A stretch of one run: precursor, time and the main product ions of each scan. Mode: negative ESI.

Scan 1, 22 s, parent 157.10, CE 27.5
157.05:100 113.01:8 139.04:4 112.31:2 71.06:2 138.31:1 126.88:1 100.99:1 116.91:1

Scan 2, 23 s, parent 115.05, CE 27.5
114.99:100 71.00:1

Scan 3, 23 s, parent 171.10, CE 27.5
171.04:100 126.92:30 152.86:23 125.86:10 154.07:3 109.06:2 115.18:2 112.95:2 134.88:2 83.11:1 124.65:1

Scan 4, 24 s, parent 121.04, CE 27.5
120.95:100 76.98:5

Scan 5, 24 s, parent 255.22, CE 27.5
236.95:100 246.92:16 235.82:12 255.00:10 210.95:9 169.01:7 195.16:6 181.11:5 238.02:5 212.18:3 206.07:3

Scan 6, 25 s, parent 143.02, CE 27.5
143.11:100 124.95:6 99.03:4 80.94:1 113.03:1

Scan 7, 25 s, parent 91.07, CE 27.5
90.92:100 89.01:7 70.99:5 59.01:3

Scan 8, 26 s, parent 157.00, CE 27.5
157.01:100 113.05:9 139.07:6 128.24:2 111.00:1 126.89:1 101.01:1 114.06:1 125.09:1

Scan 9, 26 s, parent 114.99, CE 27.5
114.97:100 96.98:3 70.87:2

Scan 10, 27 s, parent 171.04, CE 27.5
171.14:100 127.04:31 153.09:27 126.08:8 128.16:6 152.11:6 99.07:5 140.90:4 125.07:3 108.90:3 153.92:2 141.91:2 114.96:1 110.76:1 139.94:1

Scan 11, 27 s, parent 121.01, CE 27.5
120.97:100 76.96:5 93.06:1

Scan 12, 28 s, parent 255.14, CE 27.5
236.93:100 255.07:32 235.90:8 246.92:7 246.20:7 237.95:6 170.83:6 233.03:6 210.63:5 192.23:5 224.28:5 184.93:4 227.03:4 126.84:4 95.12:3

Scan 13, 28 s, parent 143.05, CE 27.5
142.93:100 98.75:6 125.05:5 97.05:1 114.11:1

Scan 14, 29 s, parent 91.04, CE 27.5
90.94:100 70.85:6 58.96:3 88.87:2

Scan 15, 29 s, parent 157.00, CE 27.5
157.11:100 112.92:8 139.08:7 111.07:2 114.02:1 101.00:1 129.11:1 99.03:1 136.94:1 84.91:1 86.92:1 125.93:1

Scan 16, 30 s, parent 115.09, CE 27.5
114.96:100 70.89:1 96.95:1

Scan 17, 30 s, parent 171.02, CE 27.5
171.01:100 127.09:22 152.96:17 126.36:9 127.98:3 152.01:3 124.76:3 123.95:2 83.02:2 143.03:2 115.00:2 113.08:1 111.03:1 84.91:1 144.05:1 153.89:1 109.90:1

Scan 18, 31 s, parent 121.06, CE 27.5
120.90:100 76.94:4 100.98:1 93.06:1

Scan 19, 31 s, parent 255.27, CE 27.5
236.97:100 255.11:37 211.09:22 212.04:18 238.12:17 246.50:16 184.05:9 227.12:9 225.24:8 183.06:5 126.03:4 209.01:4 150.16:3 112.05:3

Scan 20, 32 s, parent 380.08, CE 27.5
282.12:100 335.97:12 158.89:10 283.04:10 361.97:9 264.11:5

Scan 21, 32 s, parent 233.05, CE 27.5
144.89:100 171.05:17 215.09:5

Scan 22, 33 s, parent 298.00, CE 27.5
279.98:100 157.04:28 236.03:17

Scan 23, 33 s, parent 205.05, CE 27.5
125.01:100 186.93:73 160.97:9

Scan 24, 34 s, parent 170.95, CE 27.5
78.91:100 127.06:17 171.02:6

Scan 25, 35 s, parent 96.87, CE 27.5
97.02:100 79.00:1

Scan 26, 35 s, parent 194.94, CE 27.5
176.97:100 96.93:5

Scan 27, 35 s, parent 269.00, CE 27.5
171.10:100 250.94:3

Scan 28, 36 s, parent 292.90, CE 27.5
195.10:100

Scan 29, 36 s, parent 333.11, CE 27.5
152.89:100 240.92:62

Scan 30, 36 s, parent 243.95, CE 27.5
96.85:100 181.75:83 199.53:60 145.98:49 198.44:7 180.48:4

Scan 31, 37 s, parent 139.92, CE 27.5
78.87:100 139.91:41

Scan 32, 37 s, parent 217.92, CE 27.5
168.01:100

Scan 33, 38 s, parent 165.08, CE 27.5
147.01:100 128.91:39 165.05:9 74.94:7

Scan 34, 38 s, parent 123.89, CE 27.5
124.10:100

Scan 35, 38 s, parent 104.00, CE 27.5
104.03:100 74.09:1

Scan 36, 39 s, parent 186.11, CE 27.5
166.93:100 167.99:73 146.98:47 124.00:46 148.11:37 165.96:34 118.01:25 92.00:24 141.03:22 115.98:15 93.03:15 146.24:15 91.10:14 122.97:13 116.96:12 154.92:10 110.82:9 121.85:9 154.00:8 135.95:8 104.08:8 87.95:7 88.98:7 149.03:6 153.08:6 124.91:6 90.11:5 112.95:5

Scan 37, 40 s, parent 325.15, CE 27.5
145.14:100 179.01:10

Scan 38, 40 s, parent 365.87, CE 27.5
179.01:100 186.11:32 185.11:15 246.09:12 276.17:9 281.05:8 320.95:8 322.02:8 305.54:7 348.15:7 280.28:6 161.12:6 308.90:6 184.14:5 180.06:5 310.74:5 282.19:5 112.99:5 216.06:5 130.94:4 323.06:4 306.28:4 245.11:4 253.04:4 278.97:3 167.49:3 272.27:3 349.00:3

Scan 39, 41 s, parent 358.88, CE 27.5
273.92:100 273.00:88 220.84:36 275.06:30 272.31:16 288.65:14 340.97:12 314.04:12 314.93:11 339.94:9 296.89:8 178.98:7 171.02:6 289.91:5 173.17:5 242.15:5 276.14:5 236.45:5 208.99:4 130.95:4 321.99:4 247.11:4 203.06:3 329.09:3

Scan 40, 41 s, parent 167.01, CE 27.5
166.94:100 123.92:35 122.99:2

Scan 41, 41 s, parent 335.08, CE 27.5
167.03:100

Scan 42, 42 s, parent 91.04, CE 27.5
91.14:100 88.99:3 71.06:3 59.01:2

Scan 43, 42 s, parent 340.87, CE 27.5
166.96:100 323.14:83 178.91:71 160.91:69 297.94:47 153.87:42 113.00:19 322.32:16 210.85:12 279.97:10 130.74:8 162.32:8 262.93:8 173.21:7 293.10:7 152.90:7 134.96:6 299.10:6 118.90:6 194.07:6 143.08:5 281.36:5 185.16:4 305.05:4 168.00:4 206.14:4 265.90:3 250.15:3

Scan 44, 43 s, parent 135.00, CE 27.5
90.96:100 134.96:4

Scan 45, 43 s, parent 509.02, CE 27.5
166.92:100

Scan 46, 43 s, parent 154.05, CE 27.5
154.01:100 136.03:12 137.05:12 108.99:1 110.05:1 93.01:1

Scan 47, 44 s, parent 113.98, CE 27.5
114.07:100

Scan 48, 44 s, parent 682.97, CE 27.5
341.00:100 622.95:12 280.83:5 503.09:5 605.07:4 221.03:4 323.14:3

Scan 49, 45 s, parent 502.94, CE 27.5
425.00:100 485.00:70 280.82:30 221.15:21 263.00:14 178.95:12 341.03:12 161.07:8 442.95:6 262.37:3 467.01:3

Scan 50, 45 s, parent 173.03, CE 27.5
131.02:100 156.03:10

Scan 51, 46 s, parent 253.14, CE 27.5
178.94:100 143.00:45 160.89:45 101.02:37 118.99:33 88.87:28 113.01:27 150.89:15 91.08:12 130.94:11 87.02:6 149.09:5 125.01:4

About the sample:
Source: Rattus norvegicus
MS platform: Thermo Q Exactive Orbitrap
This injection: method: negative mode, reversed phase C18-PFP; material: brain tissue; chromatography: Reversed phase; ACE Excel 2 C18-PFP (100 x 2.1mm, 2um)
Project: Cocaine administration and withdrawal
